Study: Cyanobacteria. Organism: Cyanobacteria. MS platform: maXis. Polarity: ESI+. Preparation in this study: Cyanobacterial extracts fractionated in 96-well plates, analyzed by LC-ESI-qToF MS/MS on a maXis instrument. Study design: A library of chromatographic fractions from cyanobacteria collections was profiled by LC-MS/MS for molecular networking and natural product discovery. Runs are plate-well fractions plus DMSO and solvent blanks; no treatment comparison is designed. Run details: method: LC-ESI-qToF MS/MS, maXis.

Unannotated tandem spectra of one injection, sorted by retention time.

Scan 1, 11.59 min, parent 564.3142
strong (>30%): 430.912 226.950 362.928 158.964 562.379
medium (5-30%): 294.943 535.264 535.310 173.080 162.006 485.985 561.398 561.310 521.280 561.273 561.568 227.031 433.230 435.154 494.095 535.369 520.586

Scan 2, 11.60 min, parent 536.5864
strong (>30%): 533.591 534.593
medium (5-30%): 533.986 227.008 266.029 520.700 517.387 337.018 380.389 474.930 159.009 492.679 476.528 201.006 357.359 229.263 534.970 530.749 332.275 471.406 499.105 402.046

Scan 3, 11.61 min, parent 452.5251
strong (>30%): 414.375 209.216 385.401 176.020 352.937 180.902 413.363 196.129 188.088 351.182 394.310 408.446 439.014 383.162 227.015

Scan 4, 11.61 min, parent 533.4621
strong (>30%): 227.010 159.006 531.521 398.469 111.906 531.602 530.515 531.668 426.941 135.078
medium (5-30%): 231.153 531.477 399.493 191.152 208.252 337.008 473.318 291.222 491.442 530.721 455.446 159.999

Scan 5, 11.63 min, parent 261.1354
strong (>30%): 215.170 259.217 191.072 113.119 259.158 193.182 234.209 161.061 259.250

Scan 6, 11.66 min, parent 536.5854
strong (>30%): 494.654 227.008 495.659 492.685 413.036 102.118 534.592 256.324 420.921 533.986 444.502 518.603 205.016 399.294 441.310 534.494 266.034 470.421 533.494 367.095 493.678 441.411

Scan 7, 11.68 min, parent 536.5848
strong (>30%): 284.296 226.956 493.557 534.549 254.141 256.290 533.434 325.183 529.101 534.825 200.956 301.303 533.580 270.307 438.480
medium (5-30%): 484.831 492.540 502.424 294.936 404.906 490.800 239.110

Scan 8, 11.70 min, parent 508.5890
strong (>30%): 508.582
medium (5-30%): 439.149
weak (<5%): 506.566 464.499 438.318 441.289 439.110 304.990 306.896 284.303 226.955 461.769 210.116 506.442 257.142 438.239 246.981 287.188 393.215 418.262 506.348 438.172

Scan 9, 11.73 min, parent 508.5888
strong (>30%): 508.582
medium (5-30%): 374.882 439.140
weak (<5%): 437.898 287.313 437.240 424.320 460.833 421.226 282.312 284.295 373.157 375.938 492.521 302.985 129.988 306.901 336.926 466.537 399.256 428.083 505.309

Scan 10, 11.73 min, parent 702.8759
strong (>30%): 226.951 430.915
medium (5-30%): 158.965 498.901 362.932 431.920 566.892 669.473 622.230 658.391 634.882 259.176 698.996 129.990 669.978 355.142 547.841 593.242 700.497 463.199 603.374 367.188

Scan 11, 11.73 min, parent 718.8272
strong (>30%): 718.817
medium (5-30%): 226.949 378.905 158.967 430.915 641.224 634.279 407.257 537.932 432.931 446.895 566.903 715.692 362.927 519.346 677.281 440.116 184.890 644.408 714.606 243.944 717.242

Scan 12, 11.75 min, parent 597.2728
strong (>30%): 595.383 561.279 226.950 533.255 471.209 362.928 569.239 543.226 562.289 572.276 558.545 294.937 458.827 481.177 569.264 158.964 570.263 445.243
medium (5-30%): 430.913 495.193 532.192 584.219
